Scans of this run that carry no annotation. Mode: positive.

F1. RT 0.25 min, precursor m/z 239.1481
95.059   44
102.090   110
104.104   36
105.040   36
107.059   608
108.063   187
119.059   56
120.099   168
121.105   48
133.065   55
134.069   999
134.135   34
135.055   99
135.074   176
136.086   67
137.068   72
152.079   112
158.011   36
166.057   58
180.076   295
182.031   33
239.149   49

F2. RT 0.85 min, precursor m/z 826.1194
146.059   25
188.070   310
189.074   42
205.097   82
206.100   15
540.008   14
622.030   999
623.031   139
624.033   26

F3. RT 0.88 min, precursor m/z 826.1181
146.060   26
188.070   290
189.073   41
205.097   86
540.006   16
622.029   999
623.032   116
624.036   20

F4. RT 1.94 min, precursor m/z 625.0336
331.955   16
351.958   14
393.969   31
413.979   29
415.969   14
455.990   24
457.985   13
475.995   31
477.988   49
478.991   11
540.004   139
541.012   37
558.016   35
622.029   999
623.031   314

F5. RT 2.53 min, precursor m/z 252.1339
93.046   191
94.037   63
94.048   66
101.031   70
101.062   84
113.060   66
121.040   999
122.042   116
123.035   63
135.081   59
136.116   61
137.040   58
142.052   56
145.038   61
155.001   70
162.949   58
171.052   65
193.126   64
209.073   64
221.890   67
225.124   56
241.047   57

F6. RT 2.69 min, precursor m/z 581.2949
102.054   35
102.091   115
114.061   38
116.074   60
130.054   37
130.088   34
133.025   34
160.087   34
203.980   43
219.115   38
229.119   41
233.133   35
261.119   40
302.204   43
325.097   35
417.145   37
441.334   67
465.268   41
501.333   999
502.342   215
503.334   44
581.294   199

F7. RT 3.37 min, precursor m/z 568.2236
139.085   16
152.084   15
159.095   13
164.070   12
176.121   15
181.084   12
195.066   15
195.108   12
196.112   140
197.118   999
197.168   12
198.121   187
199.126   22
212.062   12
241.086   17
315.152   16
362.157   17
390.091   12
441.164   14
463.127   15
533.249   12
548.317   13

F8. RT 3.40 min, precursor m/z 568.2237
183.098   15
196.112   105
197.118   999
198.122   169

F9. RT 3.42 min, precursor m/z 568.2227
120.081   17
156.083   18
181.088   13
182.103   14
183.103   38
196.112   125
197.118   999
198.121   163
199.123   18
215.078   15
227.113   13
249.118   14
253.091   20
340.192   13
342.073   14
378.269   14
380.240   14
397.240   13
461.167   13
521.172   13
561.260   13
566.328   21

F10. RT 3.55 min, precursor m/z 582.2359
98.100   35
152.071   31
156.075   45
159.117   31
182.087   53
196.112   169
197.117   388
210.127   98
211.133   999
212.137   201
215.136   36
227.113   36
237.099   38
241.150   35
265.119   37
278.110   44
319.223   31
328.189   33
369.209   31
389.075   32
439.221   31
580.295   30

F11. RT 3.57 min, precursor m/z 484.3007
110.071   153
137.056   93
143.082   76
156.075   425
171.083   66
183.105   71
197.116   180
199.179   93
209.082   81
301.099   77
329.133   67
336.188   90
354.158   74
354.205   325
405.692   70
438.296   146
439.301   69
448.293   78
467.300   77
481.266   171
482.331   69
484.301   999

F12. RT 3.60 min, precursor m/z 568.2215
182.096   12
183.101   12
196.111   108
197.118   999
198.121   134

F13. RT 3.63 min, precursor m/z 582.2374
183.105   13
196.107   11
197.118   57
210.129   114
211.134   999
212.138   180
213.141   12

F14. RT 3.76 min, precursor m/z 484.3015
110.070   79
139.049   16
156.077   86
160.072   16
182.096   180
183.102   999
184.106   44
196.116   17
197.117   30
211.096   18
211.130   15
253.194   15
336.191   16
420.285   20
421.280   18
436.273   24
438.296   170
439.294   72
466.286   54
481.266   14
482.292   59
484.300   431

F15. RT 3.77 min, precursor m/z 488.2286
110.070   14
111.075   15
159.068   16
159.091   11
166.074   12
169.076   12
181.086   38
182.095   115
183.102   999
183.152   21
184.107   144
197.118   12
227.103   10
439.294   25
440.296   11
465.221   13
485.303   46
486.306   31

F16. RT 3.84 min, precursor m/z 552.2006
86.099   66
120.081   131
129.101   73
149.062   69
183.102   629
201.103   58
210.128   148
211.133   999
212.138   262
253.084   52
264.227   50
267.103   50
273.144   61
311.079   79
333.068   56
365.059   58
375.154   68
385.044   89
453.285   59
472.267   110
478.973   55
550.305   52

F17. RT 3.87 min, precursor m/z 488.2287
182.096   125
183.102   999
184.105   135
185.107   11
197.120   12
199.096   12

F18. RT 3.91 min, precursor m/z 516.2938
102.089   92
114.055   999
149.016   79
183.103   191
196.106   67
197.119   251
198.123   89
213.110   223
224.127   75
227.130   342
271.066   65
297.021   70
358.113   76
362.105   67
411.911   67
467.404   62
470.331   67
482.294   77
513.268   104
513.312   109
514.271   110
516.294   124

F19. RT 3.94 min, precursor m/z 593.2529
84.082   44
130.102   42
163.107   43
173.127   44
175.076   37
175.150   51
181.085   43
184.068   38
196.113   79
197.118   999
198.125   101
199.125   55
211.134   136
286.143   48
374.090   43
398.232   45
449.211   40
459.260   39
483.130   42
502.270   42
544.592   44
591.333   46

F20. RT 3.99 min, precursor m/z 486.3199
110.074   45
135.120   35
144.090   42
145.103   47
159.116   50
182.098   177
183.102   999
184.107   143
185.132   47
187.148   39
193.121   34
196.108   47
197.116   123
199.097   102
265.189   43
311.204   31
420.281   38
425.305   43
466.286   34
468.302   34
484.304   65
486.319   754

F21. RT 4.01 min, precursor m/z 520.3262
87.055   30
114.054   999
115.064   40
147.113   25
155.086   26
164.055   27
175.121   27
182.091   35
183.102   37
197.120   187
199.148   26
213.165   33
227.129   56
228.131   41
243.147   33
264.099   27
290.211   32
346.110   27
441.319   41
487.351   32
500.220   26
520.324   252

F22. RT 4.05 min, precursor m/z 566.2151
98.096   17
132.088   15
181.091   19
187.141   27
196.112   144
197.117   999
198.123   159
199.104   15
203.108   18
211.102   15
211.136   31
214.144   17
219.153   16
284.151   15
296.131   19
339.063   20
345.158   20
383.214   23
436.188   15
487.122   14
533.256   17
564.348   18

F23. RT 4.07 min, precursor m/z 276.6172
95.087   54
109.056   53
117.071   46
119.077   59
120.081   50
121.048   46
139.046   38
146.060   55
169.086   77
174.093   43
175.128   41
180.053   44
180.079   37
182.098   135
183.102   999
184.105   148
196.108   95
197.119   244
198.126   154
200.100   56
230.154   47
272.143   63

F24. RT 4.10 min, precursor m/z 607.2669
110.071   16
167.076   17
169.062   16
183.100   21
187.150   15
197.120   32
198.122   19
210.128   124
211.134   999
212.138   150
213.140   31
245.072   15
254.006   19
281.138   16
281.219   16
379.199   23
399.068   21
476.251   14
508.299   19
510.316   32
587.341   14
607.269   33

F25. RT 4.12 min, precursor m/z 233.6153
79.050   79
123.116   59
136.089   41
143.104   54
148.081   45
157.093   40
159.066   62
165.073   54
166.075   231
169.086   109
174.046   58
181.087   62
182.095   246
183.103   999
183.916   57
184.112   54
191.064   44
197.123   71
198.069   91
199.077   87
210.044   47
218.043   51

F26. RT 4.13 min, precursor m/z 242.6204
141.066   64
144.045   98
156.053   50
157.014   95
157.054   75
165.070   51
166.076   105
167.079   73
168.079   74
171.070   66
172.027   70
172.046   70
174.053   54
175.032   55
181.088   87
182.093   87
183.102   999
184.109   182
191.072   53
197.117   183
198.057   64
199.076   128

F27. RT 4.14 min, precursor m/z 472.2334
182.096   112
183.102   999
184.106   125

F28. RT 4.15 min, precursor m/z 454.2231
95.084   41
120.043   25
121.100   25
137.075   25
153.066   31
163.130   25
168.055   24
182.095   113
183.102   999
184.105   111
211.131   29
276.121   26
295.979   25
333.176   26
351.186   31
370.203   45
401.221   30
405.296   26
411.289   36
439.274   28
451.300   33
452.160   27

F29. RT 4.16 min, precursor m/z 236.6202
103.053   33
107.068   35
116.060   62
144.042   39
144.076   43
162.056   41
163.061   39
164.053   36
165.072   88
166.074   321
167.074   150
168.078   49
168.097   53
174.053   57
181.087   239
182.094   196
183.102   999
183.135   65
184.106   287
199.072   136
200.073   66
218.088   36

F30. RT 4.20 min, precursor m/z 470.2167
139.048   12
181.089   14
182.097   100
183.102   999
184.105   104
468.302   16

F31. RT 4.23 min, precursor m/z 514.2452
196.112   21
197.118   107
198.121   23
210.127   102
211.134   999
212.136   150
213.138   13
253.107   10
481.208   15
514.243   32

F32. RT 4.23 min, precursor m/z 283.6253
83.085   48
105.070   51
110.071   65
119.076   45
120.084   46
129.068   67
133.044   41
135.067   50
138.969   43
155.083   47
161.074   49
161.108   43
173.088   43
178.037   46
183.102   87
196.111   132
197.118   999
198.125   124
211.135   153
212.147   84
226.081   45
258.142   41

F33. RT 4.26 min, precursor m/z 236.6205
92.056   31
116.049   69
129.034   14
144.044   87
144.080   20
146.060   46
156.044   21
165.070   67
166.076   164
167.081   80
168.079   28
172.038   118
173.042   15
174.054   16
180.081   22
181.086   94
182.095   131
183.102   999
184.106   166
185.113   19
199.074   102
200.077   23

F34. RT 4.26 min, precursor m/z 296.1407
119.072   14
120.081   138
121.086   22
146.056   15
153.068   15
155.086   37
162.036   19
164.073   15
169.090   16
181.088   40
182.094   136
183.102   274
184.108   52
195.103   21
196.113   110
197.118   999
198.122   186
199.119   13
230.153   172
231.157   18
232.129   18
272.136   15

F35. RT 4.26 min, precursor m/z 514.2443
195.106   11
196.113   26
197.118   191
198.123   14
210.127   94
211.101   14
211.134   999
212.138   109

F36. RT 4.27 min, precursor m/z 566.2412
131.003   48
182.096   37
183.104   102
187.149   60
194.105   49
195.102   580
196.110   284
197.117   130
211.134   234
212.131   54
223.148   39
253.096   42
276.065   101
277.074   999
277.162   84
278.074   131
278.176   51
280.158   57
339.082   37
468.316   38
484.237   53
509.341   38

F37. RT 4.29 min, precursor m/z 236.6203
92.055   58
105.033   118
115.054   26
116.050   40
131.085   32
144.042   55
146.060   38
156.088   27
157.053   25
157.083   39
163.059   22
165.068   58
166.077   160
167.081   57
168.076   50
172.038   85
181.087   87
182.097   139
183.102   999
184.107   190
199.072   101
200.074   29

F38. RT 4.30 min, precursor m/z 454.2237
84.082   78
93.045   89
95.062   63
110.072   530
111.054   110
111.076   71
120.083   68
140.127   64
146.095   63
156.076   347
157.105   73
175.148   57
182.109   55
183.101   400
201.101   56
307.192   61
406.303   197
407.306   180
408.315   140
418.220   68
434.303   56
452.312   999

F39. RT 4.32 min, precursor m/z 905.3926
110.073   85
129.098   64
136.078   86
147.109   62
169.133   97
195.107   67
213.049   69
240.097   114
258.105   66
285.131   78
285.153   77
373.198   86
502.086   69
533.234   64
603.225   66
622.024   62
820.029   63
846.920   70
902.186   74
903.309   64
903.389   110
905.396   999

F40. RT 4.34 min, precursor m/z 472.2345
105.070   13
131.086   12
137.063   17
146.080   13
159.091   13
161.122   22
168.076   16
181.091   22
182.096   143
183.102   999
184.106   250
185.105   20
189.124   16
190.138   13
197.118   29
231.141   15
277.106   13
285.116   12
435.247   12
453.301   18
469.285   15
470.306   13

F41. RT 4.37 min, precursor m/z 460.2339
105.070   11
133.103   13
145.100   12
182.061   15
182.098   24
183.101   247
184.103   20
185.107   11
196.112   113
197.118   999
198.120   155
199.126   28
207.124   10
300.135   15
303.206   10
393.213   11
425.358   15
458.339   12

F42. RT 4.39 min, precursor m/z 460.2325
158.102   48
171.082   50
173.128   63
183.105   206
196.111   190
197.119   999
198.122   119
201.128   51
211.101   133
219.102   58
227.997   56
254.090   52
274.004   46
274.112   68
306.175   56
343.140   62
350.168   71
352.150   47
399.203   47
457.252   66
457.314   48
460.227   53

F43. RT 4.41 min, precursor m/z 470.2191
181.086   12
182.097   112
183.103   999
184.106   145

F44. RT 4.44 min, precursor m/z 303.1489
105.072   11
119.073   36
120.079   18
133.083   11
158.096   26
166.109   12
183.105   57
185.122   19
194.091   11
196.113   145
197.118   999
198.121   157
210.128   74
211.133   433
212.138   138
213.144   30
221.145   12
230.154   48
232.131   21
244.133   11
286.157   28
287.162   16

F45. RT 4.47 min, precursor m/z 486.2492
182.095   11
183.102   18
196.112   120
197.118   999
198.121   149

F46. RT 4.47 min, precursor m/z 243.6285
117.057   22
128.049   17
144.043   16
146.060   31
147.042   39
155.085   39
157.064   16
162.060   19
163.062   26
165.067   30
166.074   63
167.069   34
168.081   16
169.087   34
181.089   45
182.095   239
183.103   999
184.106   119
185.108   17
196.110   61
197.117   389
198.125   65

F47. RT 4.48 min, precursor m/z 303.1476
98.055   88
106.073   72
120.080   70
183.106   125
184.112   65
185.118   69
196.108   113
197.118   999
198.118   250
200.052   61
210.129   110
211.131   366
212.109   70
212.140   121
213.119   69
214.064   90
215.075   468
230.154   81
243.067   110
244.077   68
245.083   63
286.111   115

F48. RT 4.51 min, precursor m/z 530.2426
142.939   55
182.096   45
183.080   37
183.103   233
184.088   90
185.086   39
185.109   27
197.116   47
211.100   35
211.137   38
224.107   136
225.113   999
226.115   115
352.170   22
473.311   26
511.308   33
512.193   23
513.189   24
527.302   84
528.242   418
528.302   69
530.250   54

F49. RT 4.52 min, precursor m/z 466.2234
97.103   14
137.046   38
139.049   20
142.081   14
156.074   18
161.130   14
181.093   17
182.090   23
183.103   210
184.076   18
184.104   29
196.112   74
197.117   999
198.121   151
201.158   14
237.109   30
246.976   14
387.186   21
403.167   15
451.189   14
463.312   17
466.227   29

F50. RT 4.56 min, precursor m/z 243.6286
91.048   31
92.053   27
99.063   88
116.049   80
144.043   110
155.083   40
159.066   23
163.063   30
166.075   43
167.077   25
169.089   38
172.039   237
180.083   26
181.087   72
182.095   214
183.102   807
184.106   125
196.111   110
197.118   999
198.121   167
199.125   28
200.105   67

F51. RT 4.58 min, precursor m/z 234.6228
89.035   59
91.050   79
99.062   186
110.070   56
115.049   51
116.050   98
144.047   153
150.081   56
155.082   107
166.070   53
167.083   68
168.075   73
172.038   184
181.086   402
182.099   165
183.103   999
184.105   100
196.110   104
197.119   517
198.114   69
199.068   56
200.103   130

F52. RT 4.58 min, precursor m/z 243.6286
81.070   26
91.049   44
92.052   26
99.063   85
116.048   74
144.043   133
146.060   31
165.073   31
166.075   46
167.079   28
168.087   27
169.088   37
172.039   279
173.042   39
181.086   71
182.095   304
183.102   999
184.107   212
196.111   171
197.118   919
198.121   204
200.105   100

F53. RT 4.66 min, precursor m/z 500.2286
183.102   70
184.087   56
185.087   12
197.120   23
210.091   100
211.097   999
212.101   146
213.105   10

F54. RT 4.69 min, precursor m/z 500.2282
173.132   13
175.149   13
183.101   54
184.101   16
195.104   20
196.113   36
197.117   369
198.121   77
199.124   14
210.091   68
210.130   49
211.098   456
211.134   999
212.101   54
212.137   257
239.143   15
244.136   12
344.177   14
483.306   13
485.239   26
487.251   15
498.241   13

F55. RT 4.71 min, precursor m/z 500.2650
196.111   35
197.118   349
198.122   46
210.128   74
211.134   999
212.137   154
485.243   18
500.264   245

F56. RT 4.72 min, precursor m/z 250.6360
81.070   19
95.048   12
98.054   16
106.069   17
155.088   19
163.062   32
170.096   15
181.089   16
182.094   38
183.102   29
193.039   12
195.102   24
196.111   154
197.118   999
198.122   116
200.073   23
202.092   16
211.133   93
212.142   60
214.120   21
217.130   13
223.122   16

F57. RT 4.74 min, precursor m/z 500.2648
183.103   13
196.112   84
197.118   540
198.121   64
210.092   13
210.128   121
211.097   176
211.134   999
212.101   25
212.137   150
213.141   12
485.243   18
500.265   170

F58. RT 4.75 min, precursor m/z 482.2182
182.095   11
196.112   156
197.118   999
198.122   111
291.157   10
357.159   27
358.166   29

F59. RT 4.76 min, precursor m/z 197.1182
116.062   15
129.068   41
130.063   19
139.052   17
152.065   38
153.071   68
154.076   103
155.083   699
156.086   95
165.073   36
166.077   146
167.083   53
168.089   51
169.063   25
169.098   18
180.079   45
181.088   307
182.094   664
183.096   116
194.098   37
195.103   99
197.118   999

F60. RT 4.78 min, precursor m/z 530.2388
110.069   130
142.941   153
183.103   250
190.052   123
197.119   541
198.134   124
199.096   229
225.111   999
226.120   243
237.112   189
241.107   899
242.112   137
253.104   118
272.131   176
402.265   127
413.263   179
494.303   101
511.299   140
512.303   287
513.305   239
514.318   125
528.310   103

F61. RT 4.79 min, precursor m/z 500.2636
196.111   36
197.118   131
198.122   21
210.091   10
210.127   67
211.097   104
211.133   999
212.102   15
212.137   164
213.140   13
500.264   53

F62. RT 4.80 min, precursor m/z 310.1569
106.072   131
109.070   96
121.063   133
133.099   77
135.066   138
137.058   165
145.051   77
162.052   124
168.089   133
171.095   71
174.104   142
184.111   132
196.110   314
197.117   999
198.123   117
210.129   82
211.131   414
212.137   141
221.130   254
227.199   71
249.155   75
254.136   120

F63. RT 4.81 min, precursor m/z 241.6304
98.059   66
99.062   61
119.006   68
132.073   71
153.067   59
157.092   72
161.135   71
167.083   141
172.044   89
181.086   103
182.093   84
182.953   69
183.108   142
184.107   81
190.053   64
190.097   60
196.110   253
197.117   999
198.122   223
199.122   73
211.132   160
214.117   115

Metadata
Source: Mus musculus
Mass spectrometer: impact
Sample: health: healthy; method: C18 RP-UHPLC, Bruker Maxis Impact, positive ESI; material: caecum tissue; extract: methanol-water (1:1)
Dataset: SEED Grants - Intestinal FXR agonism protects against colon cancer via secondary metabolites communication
